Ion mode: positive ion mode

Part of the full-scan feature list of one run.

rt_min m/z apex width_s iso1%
5.94 689.219 5.3e1 5 -
5.94 311.132 2.6e1 3 -
5.94 1029.358 2.1e1 4 -
5.95 111.985 2.5e1 24 -
5.97 100.510 1.8e1 4 -
5.97 1571.953 1.8e1 3 -
5.98 741.236 1.8e1 4 -
6.00 186.965 3.9e1 3 -
6.02 422.240 3.8e1 3 -
6.04 141.963 6.8e1 5 -
6.05 469.124 7.0e1 5 -
6.05 353.099 3.9e1 3 -
6.06 112.016 2.4e1 5 -
6.07 557.179 2.9e1 4 -
6.07 719.217 2.0e1 4 -
6.08 1462.317 2.7e1 4 -
6.09 331.086 6.0e1 4 -
6.10 130.969 5.1e1 18 -
6.10 331.092 4.4e1 7 -
6.10 761.208 4.3e1 5 -
6.11 671.210 7.4e1 4 -
6.12 630.140 3.3e1 3 -
6.13 130.970 5.5e1 17 -
6.13 393.087 4.7e1 3 23
6.17 1123.047 1.9e1 5 -
6.19 100.512 2.0e1 8 -
6.22 823.355 4.4e1 4 -
6.22 141.963 6.9e1 20 -
6.22 110.020 1.8e1 14 -
6.23 659.205 3.6e1 3 23
6.23 177.059 2.2e1 4 -
6.25 643.182 2.8e1 4 -
6.26 316.161 4.3e1 3 -
6.26 154.998 2.2e1 9 -
6.28 690.231 8.5e1 3 27
6.28 527.172 2.4e1 2 -
6.29 509.153 5.0e1 4 29
6.29 287.063 2.4e1 2 -
6.30 115.965 1.9e1 3 -
6.32 431.143 8.9e1 3 -
6.32 161.135 7.5e1 4 -
6.32 197.161 6.8e1 5 -
6.32 301.258 6.3e1 4 -
6.32 215.169 5.0e1 3 -
6.32 433.149 3.7e1 3 -
6.32 847.255 2.2e1 6 -
6.33 161.139 5.5e1 4 -
6.33 714.302 5.0e1 3 -
6.33 715.296 2.6e1 3 -
6.35 457.118 5.6e1 4 -
6.35 186.958 3.2e1 8 -
6.35 145.939 1.9e1 3 -
6.36 475.135 3.0e1 3 -
6.39 177.061 6.1e1 5 -
6.39 760.233 4.8e1 3 -
6.39 418.091 2.9e1 4 -
6.40 1539.496 9.0e1 3 -
6.40 824.314 8.5e1 4 54
6.40 255.216 7.8e1 4 -
6.40 817.213 7.0e1 3 -
6.40 177.057 5.9e1 5 -
6.40 832.169 5.8e1 4 -
6.40 1580.465 5.2e1 4 -
6.40 858.288 4.1e1 4 -
6.40 764.560 2.9e1 2 -
6.40 272.109 2.7e1 4 -
6.40 521.273 2.1e1 3 -
6.40 759.226 1.8e1 5 -
6.41 417.085 4.4e1 3 -
6.41 1197.344 1.9e1 3 -
6.42 255.219 4.9e1 4 -
6.42 656.115 1.9e1 5 -
6.43 141.960 6.2e1 3 -
6.44 195.143 3.4e1 3 -
6.47 159.972 1.7e1 5 -
6.48 166.091 5.4e1 4 -
6.49 405.133 3.5e1 4 -
6.50 154.999 2.2e1 6 -
6.50 893.816 1.7e1 4 -
6.53 775.218 1.9e1 2 -
6.53 102.093 1.8e1 11 -
6.55 182.984 1.7e1 3 -
6.56 186.962 4.7e1 26 -
6.57 110.021 1.7e1 13 -
6.61 301.261 4.3e1 4 -
6.61 513.299 3.3e1 4 -
6.62 315.239 8.6e1 5 -
6.62 567.328 6.5e1 3 -
6.66 158.006 1.7e1 9 -
6.70 115.968 2.5e1 7 -
6.70 155.000 2.2e1 4 -
6.70 111.982 2.0e1 4 -
6.71 169.983 2.1e1 10 -
6.74 557.177 7.0e1 3 -
6.74 803.247 3.5e1 5 -
6.75 141.963 7.1e1 30 -
6.75 838.295 2.8e1 3 -
6.77 112.018 3.7e1 8 -
6.79 285.179 3.2e1 4 -
6.79 115.966 2.3e1 8 -
